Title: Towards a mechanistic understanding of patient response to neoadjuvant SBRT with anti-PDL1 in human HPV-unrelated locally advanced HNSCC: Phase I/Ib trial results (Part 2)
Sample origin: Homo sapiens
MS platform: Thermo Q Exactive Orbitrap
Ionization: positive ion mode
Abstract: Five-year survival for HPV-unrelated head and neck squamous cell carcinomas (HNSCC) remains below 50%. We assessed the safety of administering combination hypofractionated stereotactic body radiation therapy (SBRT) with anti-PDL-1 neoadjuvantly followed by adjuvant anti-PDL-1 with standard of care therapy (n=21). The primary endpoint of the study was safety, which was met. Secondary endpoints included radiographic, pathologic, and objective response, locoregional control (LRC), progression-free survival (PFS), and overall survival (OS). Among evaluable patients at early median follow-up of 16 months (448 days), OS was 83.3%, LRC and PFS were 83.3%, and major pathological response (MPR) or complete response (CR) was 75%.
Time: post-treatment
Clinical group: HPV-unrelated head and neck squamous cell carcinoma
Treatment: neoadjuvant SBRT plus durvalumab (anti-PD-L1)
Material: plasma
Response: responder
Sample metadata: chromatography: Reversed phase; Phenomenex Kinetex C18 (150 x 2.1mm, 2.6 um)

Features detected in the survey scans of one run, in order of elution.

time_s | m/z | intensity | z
269 | 109.019 | 3.7e4 | -
269 | 195.962 | 3.7e4 | -
269 | 132.066 | 3.4e4 | -
269 | 228.232 | 3.0e4 | -
269 | 159.989 | 3.0e4 | -
269 | 127.074 | 6.0e4 | -
269 | 159.962 | 4.0e4 | -
269 | 146.961 | 3.3e4 | -
269 | 126.967 | 3.1e4 | -
270 | 135.928 | 3.9e4 | -
270 | 118.960 | 3.1e4 | -
270 | 241.216 | 2.8e4 | -
271 | 113.518 | 3.3e4 | -
271 | 173.977 | 3.1e4 | -
271 | 81.053 | 2.7e4 | -
271 | 110.522 | 2.5e5 | -
271 | 127.075 | 5.9e4 | -
272 | 169.960 | 4.6e4 | -
272 | 235.169 | 4.3e4 | -
272 | 212.944 | 3.9e4 | -
272 | 192.968 | 3.5e4 | -
272 | 187.931 | 3.5e4 | -
272 | 230.982 | 3.3e4 | -
272 | 308.887 | 3.3e4 | -
272 | 237.945 | 3.1e4 | -
272 | 155.967 | 3.1e4 | -
272 | 359.007 | 2.9e4 | -
272 | 172.152 | 2.7e4 | -
272 | 144.102 | 2.6e4 | -
272 | 172.985 | 3.9e4 | -
272 | 252.943 | 3.4e4 | -
272 | 139.018 | 3.0e4 | -
272 | 110.522 | 1.7e5 | -
272 | 126.055 | 2.9e4 | -
273 | 72.044 | 3.1e4 | -
273 | 159.084 | 2.9e4 | -
273 | 109.022 | 1.2e5 | -
273 | 185.154 | 3.1e4 | -
273 | 132.048 | 2.9e4 | -
274 | 99.969 | 2.9e4 | -
274 | 86.084 | 3.2e4 | -
274 | 210.009 | 3.1e4 | -
274 | 146.081 | 2.6e4 | -
275 | 99.014 | 1.4e5 | -
275 | 321.905 | 3.5e4 | -
275 | 307.899 | 3.0e4 | -
275 | 125.060 | 3.7e4 | -
275 | 175.511 | 2.9e4 | -
276 | 307.083 | 3.2e4 | -
276 | 304.921 | 3.4e4 | -
276 | 98.955 | 3.2e4 | -
276 | 185.153 | 2.9e4 | -
276 | 127.112 | 2.6e4 | -
276 | 119.014 | 3.1e4 | -
277 | 354.285 | 3.1e4 | -
277 | 351.019 | 3.0e4 | -
277 | 223.096 | 2.8e4 | -
277 | 127.075 | 6.3e4 | -
277 | 180.950 | 3.3e4 | -
277 | 238.004 | 3.2e4 | -
277 | 138.055 | 3.1e4 | -
277 | 111.080 | 2.8e4 | -
277 | 177.980 | 2.8e4 | -
278 | 125.964 | 7.0e4 | -
278 | 241.216 | 3.2e4 | -
279 | 79.997 | 4.5e4 | -
279 | 139.039 | 3.1e4 | -
279 | 116.524 | 4.7e4 | -
279 | 113.518 | 3.0e4 | -
279 | 211.136 | 2.8e4 | -
279 | 315.929 | 2.6e4 | -
280 | 99.014 | 1.2e5 | -
280 | 209.153 | 2.9e4 | -
280 | 112.520 | 1.4e5 | -
280 | 110.522 | 1.3e5 | -
280 | 160.985 | 6.5e4 | -
280 | 81.521 | 4.0e4 | -
280 | 112.076 | 3.8e4 | -
280 | 97.065 | 3.6e4 | -
280 | 132.102 | 3.5e4 | -
280 | 247.943 | 3.4e4 | -
280 | 91.050 | 3.4e4 | -
280 | 102.066 | 3.4e4 | -
280 | 159.006 | 3.3e4 | -
280 | 202.974 | 3.1e4 | -
280 | 212.944 | 3.0e4 | -
280 | 290.912 | 3.0e4 | -
280 | 97.991 | 2.7e4 | -
280 | 213.185 | 2.7e4 | -
281 | 125.964 | 6.2e4 | -
281 | 123.117 | 3.6e4 | -
281 | 176.927 | 2.8e4 | -
281 | 127.087 | 2.8e4 | -
281 | 224.039 | 2.7e4 | -
281 | 241.998 | 2.7e4 | -
281 | 127.075 | 6.2e4 | -
281 | 173.117 | 3.5e4 | -
281 | 195.962 | 3.0e4 | -
281 | 97.040 | 2.9e4 | -
281 | 101.096 | 2.5e4 | -
282 | 159.102 | 2.7e4 | -
282 | 181.122 | 2.7e4 | -
282 | 126.055 | 2.6e4 | -
282 | 146.961 | 2.8e4 | -
283 | 118.943 | 3.0e4 | -
283 | 252.943 | 2.6e4 | -
283 | 85.028 | 3.2e4 | -
283 | 87.080 | 2.4e4 | -
284 | 147.952 | 2.9e4 | -
284 | 187.008 | 2.3e4 | -
284 | 139.039 | 3.1e4 | -
284 | 190.988 | 2.6e4 | -
284 | 160.986 | 6.7e4 | -
284 | 124.039 | 3.2e4 | -
285 | 127.075 | 7.2e4 | -
285 | 125.964 | 6.4e4 | -
285 | 159.084 | 3.6e4 | -
285 | 357.007 | 3.4e4 | -
285 | 267.902 | 3.3e4 | -
285 | 137.096 | 3.0e4 | -
285 | 127.112 | 2.7e4 | -
285 | 150.014 | 2.7e4 | -
285 | 99.014 | 1.3e5 | -
285 | 109.022 | 9.9e4 | -
285 | 88.023 | 4.1e4 | -
285 | 223.096 | 3.5e4 | -
285 | 173.977 | 3.3e4 | -
285 | 163.940 | 3.3e4 | -
285 | 213.185 | 3.1e4 | -
285 | 107.950 | 2.7e4 | -
286 | 180.034 | 2.6e4 | -
287 | 227.200 | 3.3e4 | -
287 | 92.071 | 2.9e4 | -
287 | 149.988 | 2.8e4 | -
287 | 122.547 | 6.0e4 | -
287 | 111.080 | 2.7e4 | -
288 | 132.035 | 6.8e4 | -
288 | 162.002 | 3.5e4 | -
288 | 307.900 | 3.4e4 | -
288 | 354.285 | 3.2e4 | -
288 | 488.961 | 2.7e4 | -
288 | 94.065 | 3.4e4 | -
288 | 146.961 | 3.1e4 | -
288 | 126.967 | 3.0e4 | -
288 | 99.969 | 2.9e4 | -
288 | 129.091 | 2.7e4 | -
289 | 96.961 | 3.1e4 | -
289 | 238.004 | 2.6e4 | -
289 | 221.994 | 3.0e4 | -
289 | 267.901 | 2.6e4 | -
289 | 160.986 | 6.8e4 | -
289 | 161.003 | 3.5e4 | -
289 | 97.991 | 3.1e4 | -
289 | 110.514 | 3.1e4 | -
289 | 128.971 | 3.0e4 | -
289 | 173.117 | 2.9e4 | -
289 | 102.066 | 2.9e4 | -
289 | 144.989 | 2.9e4 | -
289 | 112.076 | 2.7e4 | -
290 | 110.522 | 1.2e5 | -
290 | 326.879 | 3.8e4 | -
290 | 123.080 | 3.5e4 | -
290 | 137.096 | 3.3e4 | -
290 | 101.096 | 3.0e4 | -
290 | 180.950 | 3.0e4 | -
290 | 135.117 | 2.9e4 | -
290 | 213.185 | 3.0e4 | -
291 | 326.936 | 3.1e4 | -
291 | 130.123 | 2.8e4 | -
291 | 192.967 | 2.7e4 | -
291 | 99.014 | 1.2e5 | -
291 | 97.065 | 2.8e4 | -
291 | 115.039 | 2.7e4 | -
292 | 241.216 | 3.5e4 | -
292 | 159.102 | 2.7e4 | -
292 | 129.053 | 2.7e4 | -
292 | 123.117 | 3.4e4 | -
292 | 149.988 | 2.9e4 | -
292 | 107.950 | 2.7e4 | -
292 | 172.169 | 2.6e4 | -
293 | 160.985 | 6.2e4 | -
293 | 151.075 | 3.8e4 | -
293 | 124.039 | 2.9e4 | -
293 | 160.097 | 2.8e4 | -
293 | 147.952 | 2.8e4 | -
293 | 322.887 | 2.4e4 | -
294 | 211.136 | 3.1e4 | -
294 | 111.080 | 2.5e4 | -
295 | 125.060 | 3.4e4 | -
295 | 354.285 | 3.2e4 | -
295 | 87.080 | 2.5e4 | -
295 | 115.039 | 2.9e4 | -
295 | 128.971 | 2.6e4 | -
296 | 137.923 | 3.4e4 | -
296 | 247.943 | 3.2e4 | -
296 | 342.015 | 2.8e4 | -
296 | 198.017 | 2.7e4 | -
297 | 267.901 | 3.1e4 | -
297 | 184.026 | 3.0e4 | -
297 | 177.980 | 3.0e4 | -
297 | 209.154 | 2.6e4 | -
297 | 199.180 | 3.0e4 | -
297 | 132.048 | 2.6e4 | -
297 | 129.091 | 2.6e4 | -
298 | 187.931 | 3.8e4 | -
298 | 162.980 | 3.4e4 | -
298 | 252.943 | 3.1e4 | -
298 | 138.055 | 2.8e4 | -
298 | 190.988 | 2.7e4 | -
298 | 150.014 | 2.5e4 | -
299 | 97.065 | 2.7e4 | -
